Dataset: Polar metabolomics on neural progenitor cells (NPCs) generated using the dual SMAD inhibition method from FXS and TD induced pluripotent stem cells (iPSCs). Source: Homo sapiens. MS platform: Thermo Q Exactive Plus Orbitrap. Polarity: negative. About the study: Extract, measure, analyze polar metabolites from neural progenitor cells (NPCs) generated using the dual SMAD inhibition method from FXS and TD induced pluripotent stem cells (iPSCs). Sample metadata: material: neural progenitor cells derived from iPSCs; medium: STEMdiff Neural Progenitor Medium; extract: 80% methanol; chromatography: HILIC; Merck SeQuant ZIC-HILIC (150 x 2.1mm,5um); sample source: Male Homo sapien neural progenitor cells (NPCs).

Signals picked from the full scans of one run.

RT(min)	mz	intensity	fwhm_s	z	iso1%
11.76	78.958	1.3e6	48	-	-
11.78	106.040	1.3e7	4	-	-
12.00	91.029	2.8e6	29	-	-
12.00	134.035	2.1e6	39	-	-
12.00	136.050	2.1e6	30	-	-
12.00	120.055	1.7e6	45	-	-
12.00	105.045	1.6e6	56	-	-
12.24	91.029	2.6e6	12	-	-
12.24	136.050	2.0e6	10	-	-
12.38	172.957	1.8e6	52	-	-
12.48	136.050	2.3e6	14	-	-
12.55	93.033	2.4e6	134	-	-
12.60	110.023	1.8e6	13	-	-
12.60	159.526	1.5e6	11	2	10
12.60	216.051	1.3e6	11	1	9
12.60	320.062	6.5e7	12	1	12
12.60	302.052	2.7e7	11	1	12
12.60	240.051	5.5e6	11	1	11
12.60	663.115	1.6e6	9	1	21
12.63	342.044	2.6e6	14	-	-
12.65	91.029	3.4e6	6	-	-
12.65	122.035	2.9e6	11	-	-
12.65	136.050	2.6e6	10	-	-
12.65	92.024	1.9e6	10	-	-
12.74	106.040	2.4e7	9	-	-
12.74	91.029	4.0e6	7	-	-
12.76	145.097	1.2e6	20	-	-
12.91	106.040	1.2e7	7	-	-
12.98	89.023	4.2e6	210	1	4
13.10	106.040	1.8e7	6	-	-
13.15	106.040	1.9e7	9	-	-
13.15	131.081	1.4e6	20	-	-
13.17	173.103	8.0e6	24	1	7
13.17	172.957	3.5e6	36	-	-
13.29	82.040	1.5e6	60	-	-
13.31	107.035	9.6e6	20	-	-
13.31	91.029	3.9e6	33	-	-
13.31	121.039	1.7e6	101	-	-
13.34	94.003	1.2e6	9	-	-
13.46	106.040	2.2e7	9	-	-
13.46	91.029	3.6e6	11	-	-
13.72	106.040	2.1e7	14	-	-
13.82	106.040	1.9e7	12	-	-
14.08	82.028	2.6e6	74	-	-
14.18	106.040	2.0e7	12	-	-
14.23	91.029	4.1e6	29	-	-
14.23	118.040	2.7e6	49	1	7
14.23	120.056	2.4e6	76	-	-
14.32	94.979	6.5e6	139	-	-
14.44	122.035	4.4e6	43	-	-
14.44	91.029	4.3e6	40	-	-
14.44	107.043	1.5e6	49	-	-
15.16	122.035	3.6e6	20	1	6
15.16	93.008	1.6e6	22	-	-
15.19	106.040	2.3e7	19	-	-
15.19	107.035	1.1e7	23	1	4
15.19	145.051	4.8e6	23	1	8
15.19	91.029	4.2e6	19	-	-
15.19	134.035	3.1e6	22	1	6
15.19	131.035	3.0e6	23	-	-
15.19	107.024	2.1e6	32	-	-
15.19	157.051	2.0e6	23	-	-
15.19	130.040	1.8e6	23	1	7
15.19	108.019	1.8e6	33	-	-
15.19	149.046	1.4e6	23	-	-
15.19	162.066	1.4e6	32	1	8
15.19	189.077	1.4e6	32	1	12
15.19	90.008	1.3e6	9	-	-
15.19	187.062	1.2e6	32	1	9
15.19	202.073	1.2e6	23	1	11
15.19	161.046	1.2e6	22	-	-
15.19	119.024	1.1e6	23	-	-
15.19	172.062	1.1e6	23	-	-
15.33	91.029	3.0e6	6	-	-
15.33	82.028	1.9e6	10	-	-
15.50	106.040	1.5e7	6	-	-
15.50	91.029	2.5e6	14	-	-
15.62	106.040	1.4e7	6	-	-
15.74	91.029	3.6e6	10	-	-
15.81	94.003	1.2e6	9	-	-
15.91	91.029	3.4e6	6	-	-
16.05	106.040	1.7e7	7	-	-
